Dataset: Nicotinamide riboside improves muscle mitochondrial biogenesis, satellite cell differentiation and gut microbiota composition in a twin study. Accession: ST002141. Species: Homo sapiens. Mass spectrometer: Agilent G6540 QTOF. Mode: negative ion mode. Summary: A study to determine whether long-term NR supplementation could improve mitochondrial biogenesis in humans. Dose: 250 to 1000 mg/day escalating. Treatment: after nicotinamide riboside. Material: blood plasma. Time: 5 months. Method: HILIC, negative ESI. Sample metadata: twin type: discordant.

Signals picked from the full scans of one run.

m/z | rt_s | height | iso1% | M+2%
569.003 | 139 | 8.6e2 | - | -
494.997 | 139 | 8.3e2 | - | -
476.992 | 139 | 8.1e2 | - | -
438.999 | 140 | 1.2e3 | - | -
490.993 | 140 | 1.1e3 | - | -
396.994 | 140 | 1.1e3 | - | -
574.998 | 140 | 9.5e2 | - | -
729.007 | 140 | 9.3e2 | - | -
426.990 | 140 | 8.9e2 | - | -
300.997 | 140 | 8.3e2 | - | -
627.007 | 141 | 8.8e2 | - | -
659.002 | 141 | 8.7e2 | - | -
482.997 | 141 | 9.6e2 | - | -
567.004 | 141 | 9.3e2 | - | -
372.999 | 141 | 8.7e2 | - | -
348.995 | 141 | 8.5e2 | - | -
933.012 | 141 | 8.1e2 | - | -
466.997 | 142 | 1.1e3 | - | -
340.999 | 142 | 9.1e2 | - | -
669.005 | 142 | 9.1e2 | - | -
625.001 | 142 | 9.0e2 | - | -
775.010 | 142 | 9.0e2 | - | -
712.999 | 142 | 8.5e2 | - | -
428.998 | 142 | 8.4e2 | - | -
534.992 | 142 | 8.1e2 | - | -
478.990 | 143 | 9.9e2 | - | -
520.998 | 143 | 9.9e2 | - | -
528.993 | 143 | 9.6e2 | - | -
550.992 | 143 | 9.3e2 | - | -
582.995 | 143 | 8.6e2 | - | -
318.986 | 144 | 1.2e3 | - | -
514.995 | 144 | 1.2e3 | - | -
572.995 | 144 | 1.1e3 | - | -
464.996 | 144 | 1.0e3 | - | -
496.993 | 144 | 8.8e2 | - | -
642.998 | 144 | 8.6e2 | - | -
637.000 | 144 | 8.3e2 | - | -
652.995 | 144 | 8.2e2 | - | -
402.999 | 144 | 1.0e3 | - | -
346.992 | 144 | 9.8e2 | - | -
248.961 | 144 | 9.5e2 | - | -
470.999 | 144 | 8.5e2 | - | -
382.995 | 145 | 9.8e2 | - | -
598.998 | 145 | 9.6e2 | - | -
683.001 | 145 | 8.8e2 | - | -
574.987 | 145 | 8.1e2 | - | -
454.999 | 145 | 1.1e3 | - | -
708.999 | 145 | 1.0e3 | - | -
520.990 | 145 | 9.9e2 | - | -
458.990 | 145 | 9.7e2 | - | -
743.001 | 145 | 9.5e2 | - | -
292.987 | 145 | 8.2e2 | - | -
621.003 | 145 | 8.2e2 | - | -
368.994 | 146 | 9.7e2 | - | -
540.990 | 146 | 9.5e2 | - | -
334.989 | 146 | 8.9e2 | - | -
592.997 | 146 | 8.7e2 | - | -
450.994 | 147 | 1.2e3 | - | -
580.996 | 147 | 1.1e3 | - | -
488.989 | 147 | 1.1e3 | - | -
692.997 | 147 | 1.0e3 | - | -
372.988 | 147 | 9.8e2 | - | -
823.003 | 147 | 8.4e2 | - | -
389.002 | 147 | 8.3e2 | - | -
352.992 | 147 | 1.1e3 | - | -
392.987 | 147 | 9.3e2 | - | -
767.004 | 147 | 8.5e2 | - | -
837.002 | 147 | 8.2e2 | - | -
531.000 | 148 | 1.0e3 | - | -
562.998 | 148 | 9.1e2 | - | -
579.002 | 148 | 8.9e2 | - | -
727.005 | 148 | 8.8e2 | - | -
761.002 | 148 | 8.5e2 | - | -
651.003 | 148 | 8.5e2 | - | -
340.995 | 148 | 8.4e2 | - | -
511.001 | 148 | 1.0e3 | - | -
647.004 | 148 | 8.9e2 | - | -
653.001 | 148 | 8.8e2 | - | -
536.996 | 148 | 8.7e2 | - | -
444.986 | 148 | 8.6e2 | - | -
583.001 | 149 | 1.1e3 | - | -
518.998 | 149 | 1.1e3 | - | -
512.997 | 149 | 1.0e3 | - | -
274.994 | 149 | 9.9e2 | - | -
702.995 | 149 | 9.5e2 | - | -
769.003 | 149 | 9.0e2 | - | -
755.002 | 149 | 8.8e2 | - | -
504.999 | 150 | 1.1e3 | - | -
484.996 | 150 | 1.1e3 | - | -
538.993 | 150 | 1.0e3 | - | -
701.001 | 150 | 9.7e2 | - | -
380.998 | 150 | 9.4e2 | - | -
298.994 | 150 | 9.3e2 | - | -
689.000 | 150 | 8.8e2 | - | -
630.999 | 150 | 8.5e2 | - | -
304.992 | 150 | 8.2e2 | - | -
384.995 | 150 | 1.2e3 | - | -
306.997 | 150 | 1.2e3 | - | -
719.005 | 150 | 1.2e3 | - | -
540.998 | 150 | 1.2e3 | - | -
448.997 | 150 | 1.1e3 | - | -
524.995 | 150 | 1.1e3 | - | -
436.994 | 150 | 1.1e3 | - | -
658.996 | 150 | 9.5e2 | - | -
360.992 | 150 | 8.9e2 | - | -
638.998 | 150 | 8.4e2 | - | -
460.996 | 150 | 8.2e2 | - | -
711.002 | 150 | 8.2e2 | - | -
744.999 | 150 | 8.1e2 | - | -
566.996 | 151 | 1.1e3 | - | -
294.984 | 151 | 1.1e3 | - | -
508.995 | 151 | 1.0e3 | - | -
538.990 | 151 | 9.3e2 | - | -
614.999 | 151 | 9.2e2 | - | -
346.993 | 151 | 9.2e2 | - | -
690.999 | 151 | 9.0e2 | - | -
747.002 | 151 | 8.7e2 | - | -
482.993 | 151 | 8.6e2 | - | -
556.997 | 151 | 8.5e2 | - | -
192.990 | 151 | 8.2e2 | - | -
400.992 | 152 | 1.2e3 | - | -
452.997 | 152 | 1.2e3 | - | -
685.001 | 152 | 1.1e3 | - | -
466.995 | 152 | 1.0e3 | - | -
597.002 | 152 | 9.5e2 | - | -
632.996 | 152 | 9.3e2 | - | -
624.996 | 152 | 9.1e2 | - | -
228.991 | 152 | 9.0e2 | - | -
280.989 | 152 | 8.6e2 | - | -
901.007 | 152 | 8.2e2 | - | -
498.999 | 152 | 1.2e3 | - | -
622.997 | 152 | 1.1e3 | - | -
573.000 | 152 | 1.1e3 | - | -
506.997 | 152 | 9.9e2 | - | -
594.998 | 152 | 9.6e2 | - | -
426.994 | 152 | 9.0e2 | - | -
523.005 | 152 | 8.7e2 | - | -
613.007 | 152 | 8.7e2 | - | -
764.999 | 152 | 8.4e2 | - | -
751.010 | 153 | 1.1e3 | - | -
442.996 | 153 | 1.1e3 | - | -
590.997 | 153 | 9.9e2 | - | -
230.987 | 153 | 9.2e2 | - | -
803.004 | 153 | 8.9e2 | - | -
705.000 | 153 | 8.7e2 | - | -
416.993 | 153 | 8.1e2 | - | -
589.000 | 153 | 1.1e3 | - | -
458.996 | 153 | 8.7e2 | - | -
721.000 | 153 | 8.4e2 | - | -
515.001 | 154 | 9.3e2 | - | -
617.002 | 154 | 9.0e2 | - | -
634.999 | 154 | 8.6e2 | - | -
318.988 | 155 | 1.2e3 | - | -
569.006 | 155 | 1.1e3 | - | -
729.000 | 155 | 1.0e3 | - | -
344.986 | 155 | 1.0e3 | - | -
430.995 | 155 | 9.9e2 | - | -
296.997 | 155 | 9.7e2 | - | -
618.992 | 155 | 9.1e2 | - | -
494.997 | 155 | 1.1e3 | - | -
415.000 | 155 | 9.7e2 | - | -
449.002 | 155 | 8.6e2 | - | -
236.982 | 155 | 8.2e2 | - | -
650.994 | 155 | 8.1e2 | - | -
546.993 | 156 | 1.2e3 | - | -
645.004 | 156 | 9.3e2 | - | -
438.993 | 156 | 1.1e3 | - | -
783.001 | 156 | 9.8e2 | - | -
529.003 | 156 | 9.5e2 | - | -
660.999 | 157 | 1.2e3 | - | -
552.996 | 157 | 1.0e3 | - | -
779.005 | 157 | 1.0e3 | - | -
432.998 | 157 | 9.7e2 | - | -
492.992 | 157 | 9.5e2 | - | -
577.001 | 157 | 8.7e2 | - | -
564.998 | 158 | 1.0e3 | - | -
510.993 | 158 | 1.0e3 | - | -
550.996 | 158 | 9.8e2 | - | -
388.995 | 158 | 9.8e2 | - | -
698.999 | 158 | 9.6e2 | - | -
549.003 | 158 | 8.6e2 | - | -
751.000 | 158 | 8.6e2 | - | -
259.000 | 158 | 1.1e3 | - | -
558.997 | 158 | 9.6e2 | - | -
480.998 | 158 | 8.5e2 | - | -
760.993 | 158 | 8.4e2 | - | -
560.993 | 158 | 8.4e2 | - | -
422.997 | 159 | 1.1e3 | - | -
426.989 | 159 | 1.1e3 | - | -
344.990 | 159 | 8.9e2 | - | -
404.997 | 159 | 1.0e3 | - | -
340.993 | 159 | 9.1e2 | - | -
587.000 | 160 | 1.1e3 | - | -
631.001 | 160 | 9.3e2 | - | -
456.990 | 160 | 8.3e2 | - | -
626.998 | 160 | 8.1e2 | - | -
664.997 | 161 | 9.2e2 | - | -
468.991 | 161 | 9.2e2 | - | -
793.006 | 161 | 9.1e2 | - | -
520.996 | 161 | 9.1e2 | - | -
